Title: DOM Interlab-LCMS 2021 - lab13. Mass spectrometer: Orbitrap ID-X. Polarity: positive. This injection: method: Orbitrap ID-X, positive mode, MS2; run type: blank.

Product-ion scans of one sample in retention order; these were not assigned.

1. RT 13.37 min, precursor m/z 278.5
Mass	I
151.2	41
166.3	92
219.3	11
278.5	100

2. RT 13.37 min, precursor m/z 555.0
Mass	I
89.1	7
173.5	11
254.5	8
255.5	100
256.5	25
271.5	4
282.6	5
510.0	13
537.9	5
555.0	4

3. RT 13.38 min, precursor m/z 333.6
Mass	I
59.1	17
71.2	24
85.2	16
89.1	100
107.2	4
130.2	5
133.2	16
151.2	66

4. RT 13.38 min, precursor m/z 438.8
Mass	I
89.1	52
130.2	5
133.2	44
151.2	4
177.3	7
195.3	4
239.4	100
240.4	8
421.8	6

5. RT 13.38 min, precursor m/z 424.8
Mass	I
89.1	62
133.2	46
151.2	6
177.3	10
195.3	8
239.4	100
240.4	9
407.7	13

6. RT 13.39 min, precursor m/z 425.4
Mass	I
89.1	26
90.2	4
133.2	16
134.2	5
173.5	11
239.4	28
240.4	27
250.4	3
408.7	8
425.4	100

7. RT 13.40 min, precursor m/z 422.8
Mass	I
87.1	14
89.1	70
127.2	34
133.2	35
195.3	100
239.4	28
240.4	19
255.5	73
377.7	12
422.8	17

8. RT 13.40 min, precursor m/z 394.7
Mass	I
89.1	43
130.2	4
133.2	27
151.2	6
177.3	6
195.3	100
196.3	7
377.7	4

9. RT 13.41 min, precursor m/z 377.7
Mass	I
71.2	4
89.1	94
107.2	9
130.2	9
133.2	54
151.2	13
173.5	7
177.3	9
195.3	100
196.3	8

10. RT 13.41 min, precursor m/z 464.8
Mass	I
89.1	10
133.2	7
239.4	13
255.5	100
256.5	14
449.8	5

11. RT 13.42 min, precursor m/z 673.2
Mass	I
87.1	7
89.1	100
96.9	6
133.2	97
143.7	6
173.5	46
177.3	28
459.7	92
460.7	23
673.2	46

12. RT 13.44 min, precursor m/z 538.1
Mass	I
281.6	35
282.6	100
283.6	22
299.6	36
300.6	8
538.1	35

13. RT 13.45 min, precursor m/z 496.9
Mass	I
89.1	68
133.2	56
173.5	9
177.3	16
195.3	5
239.4	7
283.5	100
284.5	16
479.9	5
496.9	7

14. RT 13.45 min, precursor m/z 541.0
Mass	I
73.1	7
89.1	84
133.2	74
134.2	5
177.3	24
327.5	100
328.5	21
540.9	6
541.0	13
541.1	5

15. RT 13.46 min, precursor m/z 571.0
Mass	I
89.1	100
90.2	18
133.2	87
134.2	18
173.5	25
177.3	22
371.6	47
372.6	60
373.6	13
555.0	24

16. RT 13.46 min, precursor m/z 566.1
Mass	I
281.6	31
282.6	100
283.6	19
299.6	36
309.6	35
310.6	90
311.6	23
327.7	36
328.7	10
566.1	71

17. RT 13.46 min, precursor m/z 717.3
Mass	I
89.1	100
133.2	82
173.5	23
177.3	31
387.7	40
388.7	33
503.8	75
504.8	16
699.3	22
717.3	46

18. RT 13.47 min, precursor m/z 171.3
Mass	I
55.1	21
57.1	33
70.1	11
72.1	83
73.1	15
83.2	22
89.2	75
130.3	41
171.3	52
171.3	100

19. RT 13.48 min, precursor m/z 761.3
Mass	I
89.1	78
130.2	10
133.2	100
173.5	11
173.5	17
177.3	37
221.4	10
547.9	94
548.9	30
761.3	77

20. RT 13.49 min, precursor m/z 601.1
Mass	I
87.1	10
89.1	100
133.2	94
134.2	8
173.5	20
177.3	31
415.7	82
416.7	21
584.0	8
601.1	43

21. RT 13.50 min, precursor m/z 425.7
Mass	I
89.1	25
90.2	5
101.2	11
133.2	19
134.2	7
173.5	25
239.4	22
240.4	19
408.7	6
425.7	100

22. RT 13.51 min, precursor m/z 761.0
Mass	I
87.1	10
89.1	61
133.2	73
173.5	5
177.3	29
221.4	9
299.4	9
547.9	100
548.9	14
761.3	90

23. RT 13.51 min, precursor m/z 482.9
Mass	I
71.2	7
89.1	72
130.2	7
133.2	55
177.3	19
283.5	100
284.5	13
465.8	29
466.8	10
482.9	10

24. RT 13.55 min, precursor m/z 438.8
Mass	I
71.2	6
89.1	64
130.2	6
133.2	52
151.2	6
177.3	9
195.3	5
239.4	100
240.4	8
421.8	24

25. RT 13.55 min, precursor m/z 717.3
Mass	I
87.1	11
89.1	100
133.2	87
173.5	9
177.3	27
387.7	10
388.7	8
503.8	74
504.8	21
717.3	48

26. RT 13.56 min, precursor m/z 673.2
Mass	I
87.1	8
89.1	100
130.2	10
133.2	98
134.2	6
177.3	31
221.4	8
459.7	93
460.7	23
673.2	54

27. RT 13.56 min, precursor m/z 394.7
Mass	I
71.2	7
85.2	6
89.1	66
133.2	35
151.2	6
177.3	9
195.3	100
196.3	7
377.7	30
378.7	7

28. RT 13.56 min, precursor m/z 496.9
Mass	I
89.1	59
133.2	48
177.3	16
195.3	5
283.5	100
284.5	14
479.9	6
496.9	7

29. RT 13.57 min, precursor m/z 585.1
Mass	I
89.1	94
130.2	8
133.2	87
173.5	9
177.3	28
283.5	6
327.5	6
371.6	100
372.6	23
585.1	28

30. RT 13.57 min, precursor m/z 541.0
Mass	I
89.1	79
133.2	76
134.2	6
173.5	4
177.3	21
239.4	4
283.5	7
327.5	100
328.5	22
541.0	15

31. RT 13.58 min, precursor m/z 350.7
Mass	I
71.2	21
85.2	13
89.1	88
107.2	5
130.2	11
133.2	25
151.2	100
152.3	5
333.6	38
334.6	7

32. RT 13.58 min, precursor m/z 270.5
Mass	I
57.1	26
71.2	23
146.8	4
158.3	31
173.5	9
176.5	4
230.5	6
253.4	7
270.5	100
270.6	8

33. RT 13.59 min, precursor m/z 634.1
Mass	I
87.1	3
87.7	3
149.1	3
152.3	3
167.3	3
173.5	41
262.7	3
311.5	5
473.9	4
634.1	100

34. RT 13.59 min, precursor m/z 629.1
Mass	I
89.1	99
130.2	10
133.2	98
177.3	32
221.4	7
371.6	6
415.7	100
416.7	19
629.0	21
629.1	47

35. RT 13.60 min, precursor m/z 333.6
Mass	I
71.2	31
85.2	21
89.1	100
107.2	5
130.2	5
133.2	23
151.2	49

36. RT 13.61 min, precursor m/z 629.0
Mass	I
87.1	6
89.1	96
130.2	9
133.2	90
177.3	30
221.4	7
415.7	100
416.7	21
629.0	28
629.1	41

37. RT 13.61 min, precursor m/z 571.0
Mass	I
87.1	6
89.1	100
130.2	9
133.2	91
134.2	6
173.5	10
177.3	31
371.6	98
372.6	24
571.0	24

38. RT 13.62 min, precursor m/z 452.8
Mass	I
89.1	50
133.2	42
151.2	5
173.5	4
177.3	7
195.3	4
239.4	100
240.4	9
435.8	4

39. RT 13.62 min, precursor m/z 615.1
Mass	I
87.1	6
89.1	100
133.2	88
177.3	23
221.4	6
327.5	6
415.7	86
416.7	23
598.0	7
615.1	46

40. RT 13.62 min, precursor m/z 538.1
Mass	I
173.5	5
281.6	35
282.6	100
283.6	22
299.6	35
300.6	8
538.1	33

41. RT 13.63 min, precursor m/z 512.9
Mass	I
89.1	74
133.2	68
134.2	5
177.3	17
283.5	10
327.5	100
328.5	19
495.9	11
496.9	4
512.9	17

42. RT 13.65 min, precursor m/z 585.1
Mass	I
89.1	87
130.2	9
133.2	80
134.2	6
173.5	6
177.3	26
327.5	6
371.6	100
372.6	21
585.1	28

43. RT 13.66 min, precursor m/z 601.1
Mass	I
87.1	7
89.1	100
133.2	92
173.5	27
173.5	18
177.3	21
371.6	7
415.7	96
416.7	19
601.1	37

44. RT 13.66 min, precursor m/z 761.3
Mass	I
89.1	78
131.2	9
133.2	100
173.5	10
177.3	32
309.5	7
547.9	76
548.9	31
761.3	77
761.6	10

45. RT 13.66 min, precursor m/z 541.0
Mass	I
89.1	61
130.2	5
133.2	63
134.2	4
177.3	17
239.4	5
283.5	5
327.5	100
328.5	22
541.0	14

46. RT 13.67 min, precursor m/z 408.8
Mass	I
89.1	42
133.2	24
151.2	5
177.3	5
195.3	100
196.3	8

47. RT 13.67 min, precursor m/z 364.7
Mass	I
71.2	13
73.1	76
85.2	8
89.1	66
133.2	19
151.2	100
173.5	11
179.3	6
319.6	15
347.6	7

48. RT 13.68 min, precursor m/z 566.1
Mass	I
281.6	34
282.6	100
283.6	18
299.6	28
309.6	30
310.6	93
311.6	22
327.7	29
328.7	9
566.1	65

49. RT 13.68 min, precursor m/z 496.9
Mass	I
89.1	61
130.2	7
133.2	51
177.3	16
195.3	4
239.4	4
283.5	100
284.5	14
496.9	6

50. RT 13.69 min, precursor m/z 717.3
Mass	I
87.1	6
89.1	100
133.2	82
177.3	26
221.4	7
387.7	9
388.7	9
503.8	71
504.8	18
717.3	55

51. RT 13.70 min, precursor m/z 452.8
Mass	I
89.1	47
130.2	4
133.2	42
151.2	5
177.3	7
195.3	4
239.4	100
240.4	8

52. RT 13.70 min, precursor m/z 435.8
Mass	I
87.1	14
89.1	88
133.2	61
149.2	7
151.2	11
173.5	17
177.3	11
195.3	47
239.4	100
240.4	8

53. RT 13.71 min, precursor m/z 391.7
Mass	I
87.1	6
89.1	89
107.2	7
130.2	10
133.2	52
149.2	7
151.2	13
173.5	7
177.3	6
195.3	100

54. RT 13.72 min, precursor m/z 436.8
Mass	I
87.1	17
89.1	42
90.2	8
133.2	34
146.8	8
195.3	100
239.4	21
240.4	16
436.8	8
436.8	17

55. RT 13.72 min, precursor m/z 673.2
Mass	I
87.1	8
89.1	91
130.2	9
133.2	99
177.3	33
221.4	7
459.7	100
460.7	22
656.2	5
673.2	64

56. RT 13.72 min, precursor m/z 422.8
Mass	I
87.1	60
89.1	36
133.2	22
151.2	7
163.3	7
173.5	6
195.3	100
196.3	8
209.3	6
422.8	12

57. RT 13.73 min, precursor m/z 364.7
Mass	I
89.1	68
90.2	13
101.2	5
130.2	9
133.2	12
151.2	100
152.3	42
153.3	5
173.5	14
195.3	5

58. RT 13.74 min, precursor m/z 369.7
Mass	I
146.8	2
173.5	3
177.3	2
308.6	2
324.6	4
369.6	39
369.7	100
369.7	2
369.8	4
369.8	17

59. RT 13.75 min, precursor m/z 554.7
Mass	I
114.2	23
223.3	68
224.3	12
225.3	19
285.3	31
299.4	38
355.4	100
356.4	43
371.5	72
372.5	34

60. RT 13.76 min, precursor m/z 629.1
Mass	I
89.1	100
133.2	91
177.3	30
221.4	6
415.7	92
416.7	19
516.8	7
612.1	6
629.0	34
629.1	47

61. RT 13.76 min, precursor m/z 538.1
Mass	I
281.6	38
282.6	100
283.6	20
299.6	40
300.6	9
538.1	40

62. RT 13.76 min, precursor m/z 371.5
Mass	I
73.1	22
91.1	52
114.2	100
173.5	15
269.2	19
285.3	82
286.3	17
299.4	16
355.4	79
356.4	27

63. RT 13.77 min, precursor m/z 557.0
Mass	I
89.1	90
133.2	84
177.3	31
223.3	20
357.4	35
358.4	21
371.6	100
372.6	22
373.5	28
557.0	30

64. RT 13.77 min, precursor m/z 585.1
Mass	I
89.1	93
130.2	9
133.2	88
134.2	7
173.5	6
177.3	28
283.5	6
371.6	100
372.6	23
585.1	32

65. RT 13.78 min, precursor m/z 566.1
Mass	I
173.5	10
281.6	32
282.6	100
283.6	19
299.6	37
309.6	32
310.6	94
311.6	23
327.7	34
566.1	71

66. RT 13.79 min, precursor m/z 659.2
Mass	I
87.1	8
89.1	100
131.2	6
133.2	95
173.5	13
177.3	28
221.4	6
459.7	67
460.7	14
659.2	50

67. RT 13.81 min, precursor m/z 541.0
Mass	I
89.1	80
130.2	8
133.2	81
134.2	5
177.3	20
283.5	5
327.5	100
328.5	21
523.9	5
541.0	17

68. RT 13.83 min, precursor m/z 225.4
Mass	I
99.1	10
100.1	18
117.1	36
118.1	100
140.1	21
141.1	50
144.1	23
162.1	52
185.2	26
225.4	24

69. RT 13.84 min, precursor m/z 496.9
Mass	I
89.1	54
130.2	5
133.2	45
177.3	14
195.3	4
283.5	100
284.5	13
479.9	6
496.9	8

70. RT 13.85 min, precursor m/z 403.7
Mass	I
105.1	6
147.2	16
148.2	100
149.2	7
165.3	46
166.3	5
173.5	6
281.6	28
282.6	9
403.7	25

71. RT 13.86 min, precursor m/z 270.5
Mass	I
59.9	5
69.2	5
71.7	5
88.3	5
173.5	22
230.5	10
240.6	4
253.4	6
270.5	100
270.6	10

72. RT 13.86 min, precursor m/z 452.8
Mass	I
89.1	46
130.2	5
133.2	40
151.2	4
177.3	7
195.3	4
239.4	100
240.4	8
435.8	5

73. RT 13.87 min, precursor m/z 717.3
Mass	I
89.1	94
133.2	100
177.3	29
387.7	45
388.7	50
503.8	42
699.3	27
700.2	25
701.2	22
717.3	85

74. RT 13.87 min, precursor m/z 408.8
Mass	I
89.1	47
90.2	10
130.2	6
133.2	27
134.2	10
151.2	5
195.3	100
196.3	58
197.3	7
392.7	6

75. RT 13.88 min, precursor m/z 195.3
Mass	I
89.1	100
107.2	7
130.2	5
133.2	24
136.2	5
146.9	6
154.3	9
163.9	5
173.5	11
195.3	18

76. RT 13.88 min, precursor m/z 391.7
Mass	I
87.1	5
89.1	82
107.2	7
130.2	10
133.2	44
149.2	5
151.2	9
177.3	8
195.3	100
196.3	7

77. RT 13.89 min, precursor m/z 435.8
Mass	I
87.1	19
89.1	98
133.2	88
151.2	10
173.5	23
173.5	27
177.3	11
195.3	37
239.4	100
394.7	8

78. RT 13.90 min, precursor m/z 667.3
Mass	I
173.5	10
283.5	100
284.5	21
309.6	93
310.6	15
311.6	7
337.6	9
338.6	10
667.3	90

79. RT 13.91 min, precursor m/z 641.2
Mass	I
173.5	12
283.5	100
284.5	18
641.2	44

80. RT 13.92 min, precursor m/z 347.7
Mass	I
71.2	58
85.2	38
89.1	100
103.2	9
113.2	9
128.2	7
130.2	17
133.2	14
151.2	90
173.5	17

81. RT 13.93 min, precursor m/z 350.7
Mass	I
71.2	10
85.2	9
89.1	63
90.2	6
103.2	15
133.2	17
151.2	100
165.3	6
173.5	20
333.6	16

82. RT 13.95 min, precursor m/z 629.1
Mass	I
89.1	64
133.2	65
177.3	20
404.5	18
415.7	39
516.8	29
612.1	19
613.1	11
629.0	100
629.1	44

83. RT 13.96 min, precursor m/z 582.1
Mass	I
173.5	41
279.6	13
280.5	43
281.6	31
282.6	100
299.6	39
536.1	40
537.1	25
538.1	38
582.1	10

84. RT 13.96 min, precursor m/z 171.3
Mass	I
55.1	22
70.1	10
72.1	78
78.3	6
83.2	15
89.2	55
130.2	8
130.3	31
164.0	6
171.3	100

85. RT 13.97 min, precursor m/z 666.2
Mass	I
81.2	8
149.3	5
173.5	17
173.6	9
283.5	100
309.6	90
311.6	12
337.6	52
338.6	11
666.2	9

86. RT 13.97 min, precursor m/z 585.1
Mass	I
85.2	10
89.1	100
130.2	11
133.2	89
177.3	27
371.6	60
372.6	14
568.0	34
569.0	17
585.1	45

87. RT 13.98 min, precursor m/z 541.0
Mass	I
71.2	10
85.2	7
89.1	100
133.2	83
177.3	23
327.5	97
328.5	22
523.9	36
524.9	18
541.0	27

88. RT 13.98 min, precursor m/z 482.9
Mass	I
89.1	54
130.2	5
133.2	44
177.3	13
239.4	4
283.5	100
284.5	14
465.8	7
482.9	6

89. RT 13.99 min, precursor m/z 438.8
Mass	I
89.1	54
133.2	44
151.2	5
177.3	7
195.3	4
239.4	100
240.4	7
421.8	6

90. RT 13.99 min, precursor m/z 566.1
Mass	I
173.5	38
281.6	25
282.6	75
282.6	29
283.6	67
299.6	28
300.6	32
310.6	57
311.6	100
328.7	31

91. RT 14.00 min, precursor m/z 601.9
Mass	I
89.1	17
133.2	14
135.2	100
136.2	7
161.3	6
173.5	9
189.2	10
269.4	7
416.7	9
602.1	10

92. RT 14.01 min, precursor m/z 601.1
Mass	I
89.1	29
133.2	27
135.2	100
173.5	50
177.3	12
189.2	51
283.5	15
321.5	11
415.7	13
416.7	21

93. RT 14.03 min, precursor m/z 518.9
Mass	I
159.2	100
160.2	6
173.5	9
173.5	17
265.5	6
381.7	58
382.7	19
441.8	7

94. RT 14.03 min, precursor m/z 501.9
Mass	I
74.8	3
147.2	4
149.9	4
173.5	49
197.3	4
253.0	3
328.4	3
331.7	3
501.8	5
501.9	100

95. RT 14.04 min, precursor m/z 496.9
Mass	I
71.2	10
89.1	100
130.2	10
133.2	71
177.3	23
283.5	93
284.5	13
479.9	41
480.9	14
496.9	10

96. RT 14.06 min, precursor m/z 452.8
Mass	I
71.2	15
89.1	100
90.2	21
133.2	69
134.2	18
173.5	16
177.3	15
239.4	82
240.4	51
436.8	81

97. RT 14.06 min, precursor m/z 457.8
Mass	I
68.7	2
89.1	2
103.9	2
105.1	2
173.5	9
263.0	2
308.6	10
385.6	2
457.7	5
457.8	100

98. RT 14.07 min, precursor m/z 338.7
Mass	I
69.1	35
81.2	19
83.2	37
95.2	22
97.2	32
111.2	17
135.3	16
303.6	21
321.6	34
338.7	100

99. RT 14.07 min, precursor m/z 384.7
Mass	I
69.1	13
81.2	7
83.2	15
95.2	9
97.2	15
135.3	8
303.6	10
321.6	21
338.7	100
339.7	22

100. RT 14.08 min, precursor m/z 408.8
Mass	I
71.2	14
85.2	11
89.1	85
130.2	10
133.2	47
151.2	10
177.3	11
195.3	100
391.7	58
392.7	12

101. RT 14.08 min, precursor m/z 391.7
Mass	I
71.2	23
85.2	14
89.1	100
107.2	7
133.2	39
149.2	13
173.5	9
177.3	10
195.3	61
391.7	17

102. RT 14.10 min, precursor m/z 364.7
Mass	I
71.2	25
85.2	15
89.1	100
107.2	5
130.2	11
133.2	27
151.2	88
152.3	5
347.7	35
348.7	7

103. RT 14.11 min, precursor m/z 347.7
Mass	I
71.2	25
85.2	19
89.1	100
107.2	6
130.2	4
133.2	20
151.2	41

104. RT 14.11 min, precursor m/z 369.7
Mass	I
85.2	13
86.1	31
103.2	14
173.5	10
309.6	5
310.6	9
324.6	5
369.7	100
369.7	6
369.8	21

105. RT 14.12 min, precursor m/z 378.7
Mass	I
69.1	17
83.2	15
89.1	17
95.2	11
97.2	11
151.2	19
173.5	14
303.6	12
321.6	19
338.7	100

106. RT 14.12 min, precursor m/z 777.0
Mass	I
223.3	35
285.3	54
299.4	78
300.4	42
355.4	100
356.4	67
357.4	42
359.4	48
371.5	64
372.5	46

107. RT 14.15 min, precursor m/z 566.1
Mass	I
281.6	31
282.6	86
282.6	36
283.6	91
299.6	28
300.6	29
310.6	75
310.6	42
311.6	100
328.7	32

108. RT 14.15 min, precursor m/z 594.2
Mass	I
173.5	10
173.5	4
309.6	28
310.6	100
311.6	25
327.7	24
328.7	7
594.2	35

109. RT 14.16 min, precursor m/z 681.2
Mass	I
173.5	20
439.6	40
495.8	100
496.8	38
551.9	67
552.9	30
608.0	61
609.0	24
664.1	92
665.1	55

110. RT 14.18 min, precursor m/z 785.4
Mass	I
89.1	5
173.5	100
227.4	10
309.6	42
310.6	13
483.8	8
511.9	8
712.4	6
733.0	5
742.2	6

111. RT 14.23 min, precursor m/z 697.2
Mass	I
89.1	7
133.2	8
173.5	9
173.5	49
309.6	100
310.6	29
311.6	10
430.8	12
666.1	6
697.2	14

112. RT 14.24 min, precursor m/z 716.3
Mass	I
89.1	25
120.2	19
133.2	18
173.5	26
173.6	6
387.7	100
388.7	24
503.8	18
698.3	25
699.3	15

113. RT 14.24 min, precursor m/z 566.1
Mass	I
281.6	32
282.6	100
283.6	23
299.6	31
309.6	28
310.6	96
311.6	24
327.7	30
328.7	8
566.1	63

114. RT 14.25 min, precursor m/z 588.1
Mass	I
79.8	2
95.5	2
133.2	3
173.5	22
173.5	5
238.8	2
257.0	2
283.5	5
333.7	2
588.1	100

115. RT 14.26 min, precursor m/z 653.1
Mass	I
89.1	9
173.5	31
201.3	4
282.6	5
309.6	100
310.6	25
636.1	4
637.1	5
653.1	9

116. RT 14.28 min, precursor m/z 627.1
Mass	I
89.1	7
133.2	4
173.5	36
283.5	100
284.5	17
610.1	6
627.1	5

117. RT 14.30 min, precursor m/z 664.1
Mass	I
173.5	15
383.5	15
439.6	49
495.8	100
496.8	36
551.9	56
552.9	22
608.0	47
609.0	23
664.1	38

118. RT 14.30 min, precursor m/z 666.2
Mass	I
95.2	16
117.2	18
173.5	26
337.6	100
338.6	30
496.8	19
497.8	27
610.0	15
666.1	16
666.2	17
